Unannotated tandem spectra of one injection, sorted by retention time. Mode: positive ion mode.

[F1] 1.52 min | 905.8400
166.8745  11
258.9729  9
355.0093  10
365.9096  9
411.8296  13
456.9153  12
463.9520  10
484.8164  11
494.8417  14
506.9390  11
528.8769  13
558.8610  21
559.8438  9
562.0045  9
576.8641  18
602.8455  11
687.9097  10
803.8930  10
841.3834  15
859.8317  100
861.8319  15
905.8395  45

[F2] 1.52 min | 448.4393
98.9751  16
159.0600  9
166.8653  21
243.9863  7
246.9775  13
255.8965  6
273.9135  8
283.9416  9
293.9174  6
301.9254  21
310.9247  15
316.9366  7
330.9011  6
331.9799  7
351.1644  7
384.8456  9
411.8116  8
430.4233  11
430.9206  19
439.4239  100
439.9268  23
448.4393  6

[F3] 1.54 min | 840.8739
374.9794  6
411.8312  7
449.0161  5
484.8143  6
485.8073  3
502.8235  5
520.8375  4
528.8751  24
542.8881  9
548.0580  4
558.8580  5
560.9073  3
576.8588  7
602.9152  22
603.9125  5
652.9645  3
656.7901  5
693.9697  3
803.8839  12
821.8856  15
822.8929  4
840.8635  100

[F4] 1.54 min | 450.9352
92.0699  13
98.9771  10
130.0198  14
166.8655  10
174.0372  5
202.9631  6
273.9129  7
283.0375  5
292.9185  6
301.9191  9
310.9311  24
338.9565  14
355.8396  9
370.9129  6
375.9684  16
381.8224  5
411.8357  6
430.4219  31
430.9218  16
439.4240  100
439.9264  25
440.4300  11

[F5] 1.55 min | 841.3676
301.9290  8
355.8449  7
374.9854  7
411.8355  16
449.0122  7
451.8239  8
466.8044  6
467.7923  7
520.8409  12
528.8757  37
543.8892  6
548.0540  12
558.8530  11
566.0522  6
576.8645  8
602.9141  39
603.9145  10
730.8224  6
803.8739  24
821.8864  16
822.8874  12
841.3643  100

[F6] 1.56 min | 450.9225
92.0754  6
98.9745  7
130.0161  22
148.0288  14
166.0442  7
166.8660  21
230.0469  6
273.9103  18
274.7331  8
283.9196  8
295.9401  6
301.9274  40
310.9301  13
312.0112  6
329.9415  6
366.9655  6
375.9684  14
384.4710  8
430.4225  34
430.6963  6
439.4248  100
439.9252  15

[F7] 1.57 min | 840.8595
166.8663  3
321.1049  3
411.8300  4
449.0250  5
500.8805  3
502.8247  4
528.8752  13
529.8735  3
540.8412  3
542.8890  4
548.0638  3
558.8484  9
566.0569  4
576.8628  5
602.9131  25
603.9117  4
693.9754  3
803.8792  11
804.8805  3
821.8879  15
822.8898  4
840.8647  100

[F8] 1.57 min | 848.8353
374.9864  13
389.0245  14
402.9805  13
441.1941  11
477.0133  13
500.8742  12
528.8725  21
529.8698  20
568.0803  15
602.9137  15
603.9233  18
604.9274  12
620.9783  28
622.0015  12
748.9005  28
749.9081  20
750.8958  12
803.8889  29
804.8727  12
821.8863  30
844.8730  100
845.8781  23

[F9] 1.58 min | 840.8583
374.9787  6
411.8290  4
413.8089  6
449.0193  5
466.8173  4
500.8714  4
502.8297  5
510.8599  4
528.8733  18
532.8353  4
542.8985  4
548.0483  6
558.8571  4
560.8975  4
566.0641  5
576.8503  5
602.9111  29
603.9080  8
803.8747  7
821.8918  14
822.8928  6
840.8636  100

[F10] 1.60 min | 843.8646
301.9272  4
374.9859  3
467.7980  3
484.8075  4
502.8269  4
516.8644  5
520.8350  5
528.8709  20
529.8692  3
542.8865  4
548.0549  6
558.8507  8
566.0684  3
576.8595  5
602.9101  22
603.9084  4
803.8779  5
821.8697  4
840.8654  84
841.3646  37
841.8664  11
843.8694  100

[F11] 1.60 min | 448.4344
84.9406  5
98.9754  9
116.9854  9
130.0171  6
156.0311  5
166.8632  17
174.0125  6
291.0885  5
292.9291  6
310.9300  15
315.8978  4
321.1029  6
341.9580  4
347.8932  5
375.9756  16
400.9601  7
414.9547  5
419.9297  5
423.8403  5
430.4192  24
439.4264  100
439.9319  13

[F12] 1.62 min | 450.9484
93.0732  5
98.9717  5
116.0683  7
130.0178  7
166.8668  12
183.0312  5
218.9592  7
273.9102  8
292.9173  8
301.9216  14
310.9283  15
354.1080  6
366.9549  7
375.9765  12
376.9296  6
377.9672  8
393.3976  6
430.4161  25
430.9353  7
439.4250  100
439.9251  19
440.4362  5

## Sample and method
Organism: Homo sapiens
MS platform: maXis
Study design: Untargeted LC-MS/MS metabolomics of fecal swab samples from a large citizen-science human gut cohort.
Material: feces
Extract: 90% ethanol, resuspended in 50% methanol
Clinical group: unhealthy (not otherwise specified)
Study: AmericanGut3K dataset
Repository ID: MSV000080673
